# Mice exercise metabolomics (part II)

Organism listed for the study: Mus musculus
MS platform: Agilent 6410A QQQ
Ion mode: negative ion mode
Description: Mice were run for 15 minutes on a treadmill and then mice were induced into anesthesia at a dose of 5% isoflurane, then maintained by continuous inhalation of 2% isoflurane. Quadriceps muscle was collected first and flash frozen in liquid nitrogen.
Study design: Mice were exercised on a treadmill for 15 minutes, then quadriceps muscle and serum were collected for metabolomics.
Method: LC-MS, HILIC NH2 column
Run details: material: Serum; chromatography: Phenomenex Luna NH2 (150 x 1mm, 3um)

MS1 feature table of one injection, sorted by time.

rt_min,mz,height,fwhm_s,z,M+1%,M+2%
26.26,335.906,2.0e3,20,-,-,-
26.30,314.911,2.4e3,43,-,-,-
26.30,249.045,2.1e3,20,-,-,-
26.31,234.927,3.0e3,20,-,-,-
26.31,331.922,1.2e3,13,-,-,-
26.31,397.865,9.3e2,5,-,-,-
26.31,395.872,8.9e2,17,-,-,-
26.33,174.961,2.8e3,14,-,-,-
26.33,310.907,2.1e3,16,-,-,-
26.33,197.815,1.5e3,11,-,-,-
26.33,199.006,9.4e2,26,-,-,-
26.35,292.895,2.9e3,20,-,-,-
26.35,116.967,9.5e2,11,-,-,-
26.35,518.857,9.0e2,35,-,-,-
26.36,194.910,1.3e3,16,-,-,-
26.36,212.935,9.6e2,21,-,-,-
26.38,198.957,1.0e3,9,-,-,-
26.38,209.071,9.5e2,23,-,-,-
26.38,59.018,9.1e2,20,-,-,-
26.38,325.024,8.9e2,13,-,-,-
26.38,397.873,8.7e2,18,-,-,-
26.40,330.924,3.7e3,27,-,-,-
26.40,196.909,1.4e3,14,-,-,-
26.40,195.817,1.4e3,35,-,-,-
26.41,214.918,1.6e3,17,1,21,-
26.41,208.075,1.4e3,8,-,-,-
26.41,329.928,1.3e3,62,-,-,-
26.41,157.129,1.1e3,11,-,-,-
26.43,287.916,2.3e3,44,-,-,-
26.43,177.046,1.0e3,10,-,-,-
26.43,306.082,8.9e2,18,-,-,-
26.45,380.911,1.1e3,64,-,-,-
26.50,292.900,2.6e3,5,-,-,-
26.50,332.924,1.8e3,7,-,-,-
26.50,261.065,1.6e3,7,-,-,-
26.51,297.831,1.4e3,7,-,-,-
26.51,196.913,1.3e3,5,-,-,-
26.51,289.915,9.7e2,21,-,-,-
26.51,116.970,9.1e2,5,-,-,-
26.55,330.924,4.3e3,16,-,-,-
26.55,136.945,3.7e3,5,-,-,-
26.55,155.956,1.4e3,5,-,-,-
26.55,208.080,1.3e3,7,-,-,-
26.55,299.830,1.0e3,7,-,-,-
26.55,272.888,1.0e3,6,-,-,-
26.56,283.271,1.7e3,43,-,-,-
26.56,211.937,1.0e3,39,-,-,-
26.58,274.887,1.1e3,56,-,-,-
26.58,199.002,9.5e2,10,-,-,-
26.60,257.929,2.3e3,15,-,-,-
26.60,276.937,1.3e3,36,-,-,-
26.60,173.084,8.8e2,23,-,-,-
26.61,292.897,2.9e3,81,-,-,-
26.61,260.925,1.3e3,17,-,-,-
26.61,162.844,1.3e3,15,-,-,-
26.61,338.902,1.1e3,16,-,-,-
26.61,198.960,9.4e2,33,-,-,-
26.63,233.930,3.9e3,16,-,-,-
26.63,310.906,2.1e3,15,-,-,-
26.63,285.054,1.1e3,15,-,-,-
26.63,174.064,1.0e3,15,-,-,-
26.66,197.813,1.7e3,16,-,-,-
26.66,194.910,1.4e3,9,-,-,-
26.66,477.273,1.1e3,4,-,-,-
26.66,199.811,1.1e3,22,-,-,-
26.66,193.061,1.0e3,16,-,-,-
26.68,297.828,2.0e3,15,-,-,-
26.68,221.847,1.2e3,11,-,-,-
26.68,116.967,8.9e2,15,-,-,-
26.70,259.927,1.9e3,28,-,-,-
26.70,289.915,1.1e3,6,-,-,-
26.71,219.851,1.5e3,12,-,-,-
26.73,234.928,3.4e3,15,-,-,-
26.73,173.962,3.0e3,12,-,-,-
26.73,255.827,2.1e3,19,-,-,-
26.73,214.921,1.9e3,34,-,-,-
26.73,155.953,1.8e3,29,-,-,-
26.75,325.025,1.6e3,15,-,-,-
26.75,157.128,1.5e3,16,-,-,-
26.75,339.038,1.5e3,15,-,-,-
26.75,59.019,1.2e3,83,-,-,-
26.75,186.981,1.2e3,41,-,-,-
26.78,332.923,1.7e3,33,-,-,-
26.78,171.143,1.2e3,11,-,-,-
26.80,174.961,3.2e3,26,-,-,-
26.80,331.930,8.8e2,11,-,-,-
26.83,503.285,2.7e3,18,1,37,43
26.85,119.031,2.7e3,39,-,-,-
26.85,345.099,1.1e3,9,-,-,-
26.85,338.909,9.6e2,11,-,-,-
26.86,364.894,2.5e3,176,1,28,-
26.86,156.951,1.7e3,103,-,-,-
26.86,285.104,1.6e3,74,-,-,-
26.86,143.113,8.9e2,30,-,-,-
26.88,162.847,1.2e3,17,-,-,-
26.88,661.378,9.9e2,57,-,-,-
26.88,529.296,9.7e2,35,-,-,-
26.90,233.930,3.3e3,8,-,-,-
26.90,461.279,1.6e3,10,-,-,-
26.90,209.074,1.3e3,7,-,-,-
26.90,289.915,1.1e3,8,-,-,-
26.90,463.272,9.8e2,8,-,-,-
26.90,260.927,8.6e2,25,-,-,-
26.91,255.830,2.5e3,38,-,-,-
26.91,176.051,2.5e3,38,-,-,-
26.91,287.917,2.4e3,8,-,-,-
26.91,299.826,1.8e3,49,-,-,-
26.91,195.817,1.6e3,9,-,-,-
26.91,280.992,1.4e3,13,-,-,-
26.93,488.289,1.5e3,50,-,-,-
26.93,366.892,1.5e3,8,-,-,-
26.93,470.262,1.1e3,38,-,-,-
26.93,192.078,1.1e3,13,-,-,-
26.93,199.814,1.1e3,9,-,-,-
26.93,473.280,9.6e2,23,-,-,-
26.95,173.965,3.3e3,31,-,-,-
26.95,489.286,2.0e3,55,-,-,-
26.95,449.298,1.8e3,18,1,29,-
26.95,157.131,1.6e3,10,-,-,-
26.95,380.984,1.5e3,8,-,-,-
26.95,337.907,9.8e2,15,-,-,-
26.95,236.185,8.7e2,12,-,-,-
26.96,199.177,1.9e3,13,-,-,-
26.96,208.079,1.9e3,16,-,-,-
26.96,257.931,1.7e3,14,-,-,-
26.96,494.976,1.5e3,12,-,-,-
26.96,221.849,1.2e3,9,-,-,-
26.96,430.982,1.2e3,11,-,-,-
26.96,517.284,8.9e2,29,-,-,-
26.96,407.288,8.7e2,19,-,-,-
26.96,599.368,8.7e2,14,-,-,-
26.98,234.931,3.0e3,34,1,15,-
26.98,235.189,2.8e3,34,-,-,-
26.98,489.291,2.4e3,16,-,-,-
26.98,982.996,1.6e3,67,-,-,-
26.98,544.973,1.2e3,10,-,-,-
26.98,416.275,1.1e3,39,-,-,-
26.98,259.823,1.1e3,4,-,-,-
26.98,519.279,9.1e2,28,-,-,-
27.00,487.290,3.9e3,48,-,-,-
27.00,515.289,1.7e3,30,-,-,-
27.00,635.361,1.6e3,39,-,-,-
27.00,501.273,1.6e3,58,-,-,-
27.00,594.968,1.4e3,8,-,-,-
27.00,513.301,1.1e3,41,-,-,-
27.00,637.356,1.0e3,29,-,-,-
27.00,480.978,1.0e3,10,-,-,-
27.00,434.298,9.4e2,12,-,-,-
27.01,227.209,2.8e3,13,-,-,-
27.01,281.255,1.9e3,10,1,25,-
27.01,209.072,1.4e3,13,-,-,-
27.01,644.965,1.2e3,12,-,-,-
27.01,447.284,1.1e3,6,-,-,-
27.01,444.977,9.6e2,11,-,-,-
27.03,174.067,1.4e3,25,-,-,-
27.03,477.271,1.3e3,35,-,-,-
27.03,268.910,1.1e3,45,-,-,-
27.03,499.289,9.4e2,28,-,-,-
27.03,394.983,8.8e2,16,-,-,-
27.05,433.303,2.7e3,44,-,-,-
27.05,155.957,1.5e3,13,-,-,-
27.05,221.853,1.3e3,13,-,-,-
27.05,366.894,1.2e3,11,-,-,-
27.05,663.357,1.1e3,35,-,-,-
27.05,581.373,9.5e2,39,-,-,-
27.05,199.814,9.2e2,11,-,-,-
27.05,241.225,8.8e2,8,-,-,-
27.06,330.927,2.1e3,64,-,-,-
27.06,263.060,9.0e2,15,-,-,-
27.08,174.964,2.5e3,21,-,-,-
27.08,209.942,2.4e3,34,-,-,-
27.08,219.853,1.7e3,42,-,-,-
27.08,248.052,1.4e3,19,-,-,-
27.08,965.516,1.1e3,13,1,63,-
27.08,341.039,9.2e2,37,-,-,-
27.10,257.826,2.3e3,75,-,-,-
27.10,345.094,1.3e3,21,-,-,-
27.10,211.939,1.1e3,38,-,-,-
27.10,463.282,1.1e3,20,-,-,-
27.10,377.092,1.0e3,65,-,-,-
27.10,482.263,9.5e2,14,-,-,-
27.11,283.271,3.5e3,49,1,22,-
27.11,327.029,1.2e3,8,-,-,-
27.13,214.925,1.4e3,12,-,-,-
27.13,199.180,1.2e3,14,-,-,-
27.13,257.933,1.2e3,27,-,-,-
27.13,249.986,1.0e3,7,-,-,-
27.13,289.919,9.8e2,15,-,-,-
27.13,115.086,8.9e2,7,-,-,-
27.15,177.049,1.1e3,41,-,-,-
27.15,259.827,1.0e3,12,-,-,-
27.16,233.933,3.3e3,35,-,-,-
27.16,197.816,1.6e3,24,-,-,-
27.16,230.994,9.2e2,24,-,-,-
27.20,285.056,1.2e3,25,-,-,-
27.20,263.065,1.1e3,25,-,-,-
27.21,325.028,2.4e3,21,-,-,-
27.21,449.294,1.2e3,18,-,-,-
27.23,272.895,8.7e2,15,-,-,-
27.25,134.904,1.4e3,20,-,-,-
